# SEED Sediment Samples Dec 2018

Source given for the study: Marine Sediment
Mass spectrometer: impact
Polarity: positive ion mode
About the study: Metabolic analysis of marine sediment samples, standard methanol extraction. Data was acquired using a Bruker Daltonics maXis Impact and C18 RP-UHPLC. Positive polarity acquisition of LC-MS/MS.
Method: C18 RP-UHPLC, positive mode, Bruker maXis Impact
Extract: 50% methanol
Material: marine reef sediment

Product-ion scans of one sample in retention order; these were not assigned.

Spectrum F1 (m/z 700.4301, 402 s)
89.057 (1), 133.086 (1), 307.264 (5), 308.268 (2), 634.388 (3), 634.893 (3), 635.389 (1), 643.380 (1), 644.014 (1), 697.421 (1), 698.411 (1), 700.429 (100)

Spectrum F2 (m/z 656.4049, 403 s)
133.085 (1), 307.263 (5), 308.267 (1), 590.360 (1), 590.869 (1), 599.352 (1), 599.854 (1), 653.390 (1), 656.403 (100)

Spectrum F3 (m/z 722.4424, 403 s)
89.059 (1), 95.087 (1), 119.087 (1), 233.070 (1), 307.266 (8), 308.268 (1), 343.225 (9), 344.235 (1), 546.351 (1), 568.298 (1), 590.362 (1), 634.391 (1), 634.898 (1), 656.403 (16), 656.901 (10), 657.405 (4), 657.904 (1), 701.766 (1), 719.422 (1), 720.448 (1), 720.934 (1), 722.442 (100)

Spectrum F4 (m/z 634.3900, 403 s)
133.085 (1), 307.264 (4), 308.267 (1), 355.213 (1), 568.350 (1), 568.847 (1), 577.339 (1), 577.840 (1), 631.378 (1), 634.390 (100)

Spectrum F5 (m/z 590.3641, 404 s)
89.059 (1), 95.084 (1), 133.085 (1), 307.263 (5), 308.265 (1), 524.323 (1), 533.313 (1), 587.358 (1), 587.855 (1), 590.363 (100)

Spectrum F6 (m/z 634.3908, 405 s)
89.060 (1), 133.086 (2), 177.109 (1), 307.264 (8), 308.267 (2), 309.274 (1), 568.348 (2), 568.852 (1), 631.382 (1), 631.884 (1), 632.383 (1), 634.390 (100)

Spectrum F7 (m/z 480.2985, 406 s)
89.061 (8), 95.085 (6), 245.227 (5), 262.123 (5), 277.100 (5), 306.210 (5), 307.260 (24), 308.268 (11), 309.272 (10), 328.228 (5), 477.295 (9), 477.795 (6), 480.298 (100)

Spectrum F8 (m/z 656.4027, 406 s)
89.059 (1), 133.085 (2), 177.111 (1), 307.262 (5), 308.268 (2), 309.270 (1), 590.363 (3), 590.862 (1), 591.365 (1), 653.893 (1), 656.403 (100)

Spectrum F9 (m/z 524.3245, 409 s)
95.086 (3), 147.115 (2), 184.073 (2), 227.199 (2), 307.265 (5), 384.227 (2), 521.317 (2), 522.311 (3), 524.324 (100)

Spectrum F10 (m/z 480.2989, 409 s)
82.944 (5), 89.060 (4), 158.963 (5), 277.095 (4), 307.261 (9), 480.299 (100)

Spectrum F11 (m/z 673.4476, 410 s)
133.085 (1), 227.201 (3), 228.204 (1), 607.368 (1), 607.867 (1), 673.447 (100)

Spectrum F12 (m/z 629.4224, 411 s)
89.059 (10), 133.083 (10), 227.202 (100), 228.204 (22), 563.344 (25), 563.845 (9), 626.366 (10)

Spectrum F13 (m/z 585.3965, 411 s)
133.086 (10), 227.201 (100), 228.205 (16)

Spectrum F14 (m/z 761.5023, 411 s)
140.068 (2), 563.336 (2), 585.853 (1), 695.413 (1), 758.481 (2), 759.464 (2), 761.504 (100)

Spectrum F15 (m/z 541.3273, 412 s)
89.059 (1), 133.086 (1), 227.200 (11), 228.204 (2), 541.327 (100)

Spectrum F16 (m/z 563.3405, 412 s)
227.200 (10), 228.202 (2), 497.303 (4), 497.803 (2), 498.303 (1), 563.339 (100)

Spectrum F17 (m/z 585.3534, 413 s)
89.057 (1), 227.199 (10), 228.204 (1), 233.070 (1), 453.270 (1), 475.289 (6), 475.790 (4), 497.301 (3), 497.798 (2), 498.299 (1), 519.312 (15), 519.815 (8), 520.314 (2), 520.819 (1), 527.292 (1), 541.321 (1), 582.356 (1), 585.354 (100)

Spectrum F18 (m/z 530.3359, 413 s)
227.201 (100), 228.204 (14), 333.189 (5), 497.300 (77), 497.803 (39), 498.304 (10)

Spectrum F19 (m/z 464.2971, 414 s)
227.200 (100), 228.204 (13), 333.189 (5)

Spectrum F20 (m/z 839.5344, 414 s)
839.535 (100), 839.924 (1)

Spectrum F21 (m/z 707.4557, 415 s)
707.457 (100), 707.811 (2), 707.904 (1)

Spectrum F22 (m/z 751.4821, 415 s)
751.483 (100), 751.849 (1), 751.944 (1)

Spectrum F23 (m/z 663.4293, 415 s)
463.252 (1), 663.431 (100)

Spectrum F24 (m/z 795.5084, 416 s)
795.508 (100)

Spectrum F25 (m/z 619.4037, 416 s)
419.226 (1), 619.405 (100)

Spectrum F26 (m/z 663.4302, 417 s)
663.431 (100), 663.775 (1), 663.865 (1)

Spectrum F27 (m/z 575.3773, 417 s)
375.200 (1), 575.379 (100)

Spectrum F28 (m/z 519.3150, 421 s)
227.201 (4), 393.210 (2), 437.240 (3), 463.256 (1), 481.264 (3), 517.229 (2), 517.335 (11), 519.313 (100)

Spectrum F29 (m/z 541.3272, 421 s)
80.950 (4), 200.954 (11), 227.198 (9), 475.284 (6), 539.350 (6), 541.326 (100)

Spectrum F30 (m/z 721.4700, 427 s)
158.966 (1), 200.952 (1), 216.926 (1), 226.952 (1), 307.264 (3), 310.933 (1), 385.180 (1), 688.152 (1), 721.471 (100)

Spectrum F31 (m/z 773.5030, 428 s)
158.965 (4), 226.953 (5), 227.196 (3), 307.261 (3), 707.385 (2), 707.453 (5), 724.431 (2), 753.108 (4), 753.437 (4), 771.494 (3), 771.966 (6), 773.499 (100)

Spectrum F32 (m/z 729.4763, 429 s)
226.949 (5), 227.201 (5), 615.380 (2), 692.444 (3), 708.745 (6), 709.090 (6), 709.414 (3), 713.666 (2), 727.445 (7), 727.937 (12), 729.475 (100)

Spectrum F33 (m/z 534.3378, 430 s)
200.949 (4), 303.234 (5), 531.350 (100), 531.811 (5), 532.352 (37), 534.336 (88)

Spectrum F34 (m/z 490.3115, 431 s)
89.059 (3), 128.954 (2), 137.130 (3), 194.113 (6), 227.200 (3), 265.080 (9), 266.084 (4), 487.330 (18), 488.287 (2), 488.326 (11), 490.311 (100)

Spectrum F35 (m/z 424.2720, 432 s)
324.330 (27), 424.271 (100)

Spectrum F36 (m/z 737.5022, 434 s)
161.130 (1), 200.950 (1), 226.952 (1), 262.926 (1), 303.233 (1), 304.239 (1), 307.260 (1), 326.895 (1), 394.888 (1), 445.211 (1), 569.310 (1), 694.074 (2), 694.409 (3), 694.745 (1), 705.430 (1), 709.068 (1), 734.458 (1), 735.436 (1), 735.949 (1), 737.501 (100)

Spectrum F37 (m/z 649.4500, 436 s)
303.235 (1), 307.264 (1), 612.378 (1), 613.379 (1), 649.450 (100)

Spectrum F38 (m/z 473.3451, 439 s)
95.086 (2), 200.948 (3), 471.238 (12), 473.345 (100)

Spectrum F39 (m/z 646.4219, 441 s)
307.270 (13), 621.036 (13), 621.384 (14), 643.407 (36), 644.014 (25), 646.422 (100)

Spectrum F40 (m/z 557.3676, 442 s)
158.962 (2), 218.920 (1), 275.145 (6), 307.261 (1), 331.171 (2), 555.353 (2), 557.366 (100)
